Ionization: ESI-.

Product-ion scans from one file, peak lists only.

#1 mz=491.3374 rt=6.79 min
491.3374:100

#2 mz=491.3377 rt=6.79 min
491.2906:100

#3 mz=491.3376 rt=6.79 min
491.2984:100

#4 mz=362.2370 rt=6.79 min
362.2369:100

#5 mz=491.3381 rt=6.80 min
445.3333:100

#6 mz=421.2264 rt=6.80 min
80.9650:82 421.2265:100

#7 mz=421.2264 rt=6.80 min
80.9650:84 421.2265:100

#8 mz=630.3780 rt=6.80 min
630.3777:100

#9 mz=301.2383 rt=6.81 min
72.9929:37 301.2390:100

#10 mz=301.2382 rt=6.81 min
297.2433:58 301.2382:100

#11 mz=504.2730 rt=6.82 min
504.2730:100

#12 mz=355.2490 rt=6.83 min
355.2491:100

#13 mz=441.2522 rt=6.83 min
441.2524:100

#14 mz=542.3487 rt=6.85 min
71.0137:50 72.0089:64 114.0197:100 480.3485:81 542.3524:81

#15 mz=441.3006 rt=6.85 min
441.3005:100

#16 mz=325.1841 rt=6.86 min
152.9958:2 183.0121:5 325.1844:100

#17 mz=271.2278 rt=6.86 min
59.0135:62 271.2278:100

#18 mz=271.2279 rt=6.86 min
271.2279:100

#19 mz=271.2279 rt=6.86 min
59.0135:100 271.2281:96

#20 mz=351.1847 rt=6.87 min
112.9856:15 115.9206:12 116.9285:18 134.8946:13 136.8916:4 271.2279:100 272.2312:17 293.1792:32 294.1826:5 297.2433:4 325.1842:15 341.2696:9 351.1846:4

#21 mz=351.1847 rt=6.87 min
96.9601:100 351.1840:98

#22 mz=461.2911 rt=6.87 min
59.0136:100 399.2867:31 417.2987:50 417.3427:39

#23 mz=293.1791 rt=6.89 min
96.9601:24 293.1794:100

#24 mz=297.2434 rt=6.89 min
253.2176:15 297.2432:100

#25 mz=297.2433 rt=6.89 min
253.2171:8 297.2431:100

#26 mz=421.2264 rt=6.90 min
112.9856:36 115.9207:32 116.9285:47 134.8946:34 271.2278:62 272.2312:11 293.1792:55 297.2433:13 315.2538:11 323.1896:11 325.1841:23 356.2805:100 357.2839:22 362.2369:56 371.3165:23 397.2263:65 398.2296:12 421.2263:38

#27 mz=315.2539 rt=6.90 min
315.2539:100

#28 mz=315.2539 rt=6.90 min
71.0136:49 315.2540:100

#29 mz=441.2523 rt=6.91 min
96.9601:15 441.2512:100

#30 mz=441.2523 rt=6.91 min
96.9601:16 441.2517:100

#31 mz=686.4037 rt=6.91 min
315.2539:34 686.4038:100

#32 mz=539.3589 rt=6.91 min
59.0135:100 159.0660:71 539.3610:34

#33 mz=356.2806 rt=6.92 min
74.0246:46 266.2489:10 294.2441:20 312.2549:59 356.2830:100

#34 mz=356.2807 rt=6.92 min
356.2809:100

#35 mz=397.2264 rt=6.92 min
96.9601:16 397.2267:100

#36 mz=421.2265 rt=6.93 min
421.2265:100

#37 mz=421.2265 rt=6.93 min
80.9650:96 421.2265:100

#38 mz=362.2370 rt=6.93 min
362.2371:100

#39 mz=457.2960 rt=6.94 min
457.2961:100

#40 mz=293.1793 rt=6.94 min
96.9601:3 99.9258:8 100.9336:6 112.9856:31 115.9207:36 116.9285:56 117.9287:7 134.8947:39 135.8947:4 136.8916:12 139.0019:3 144.9234:7 153.8685:3 159.0662:4 187.0976:3 271.2280:15 272.2313:3 293.1794:100

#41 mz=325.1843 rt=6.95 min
152.9960:4 183.0122:4 325.1846:100

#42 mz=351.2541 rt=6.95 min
351.2542:100

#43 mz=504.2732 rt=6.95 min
504.2734:100

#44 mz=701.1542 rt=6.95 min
112.9856:22 115.9206:28 116.9285:38 134.8946:30 351.2541:37 356.2806:33 362.2371:100 363.2404:20 397.2264:23 421.2266:23 433.2360:62 434.2394:15 473.2908:83 474.2942:27 504.2734:39 562.3748:22 664.4199:98 665.4233:37

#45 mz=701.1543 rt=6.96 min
665.4241:14 701.1554:100

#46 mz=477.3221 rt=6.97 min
59.0136:29 159.0663:100 317.2487:15 459.3127:9 477.3259:85

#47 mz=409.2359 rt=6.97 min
409.2357:100

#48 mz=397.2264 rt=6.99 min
397.2263:100

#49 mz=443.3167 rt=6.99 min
381.3196:22 399.2870:73 443.3133:100

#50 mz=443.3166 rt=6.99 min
399.2879:100 443.3169:52

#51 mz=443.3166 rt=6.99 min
441.3010:54 443.3167:100

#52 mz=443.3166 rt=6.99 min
107.0503:18 381.3203:25 399.2855:54 443.3169:100

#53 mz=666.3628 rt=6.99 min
666.3629:100

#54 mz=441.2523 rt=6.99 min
441.2525:100

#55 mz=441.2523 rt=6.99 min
96.9601:16 441.2525:100

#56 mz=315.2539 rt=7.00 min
72.9929:32 315.2543:100

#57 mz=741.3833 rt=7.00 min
741.3835:100

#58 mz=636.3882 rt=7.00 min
636.3883:100

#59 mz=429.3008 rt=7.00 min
429.3009:100

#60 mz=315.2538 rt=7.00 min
315.2539:100

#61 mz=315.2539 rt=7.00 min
72.9929:15 315.2542:100

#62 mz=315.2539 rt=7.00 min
72.9929:14 315.2543:100

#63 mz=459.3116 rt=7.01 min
323.2745:45 459.3133:100

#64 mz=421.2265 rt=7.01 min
80.9651:87 421.2271:100

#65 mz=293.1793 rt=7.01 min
293.1793:100

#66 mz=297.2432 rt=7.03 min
59.0135:46 297.2437:100

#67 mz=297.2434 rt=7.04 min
59.0135:49 297.2437:100

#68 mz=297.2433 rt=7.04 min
59.0135:52 297.2438:100

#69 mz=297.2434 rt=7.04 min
297.2434:100

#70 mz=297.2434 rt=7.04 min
59.0136:100 297.2435:87

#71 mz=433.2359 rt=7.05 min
433.2357:100

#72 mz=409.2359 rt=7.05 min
78.9589:27 152.9957:100 409.2333:66

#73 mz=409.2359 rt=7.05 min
78.9589:19 152.9960:100 409.2329:53

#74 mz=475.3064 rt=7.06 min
475.3062:100
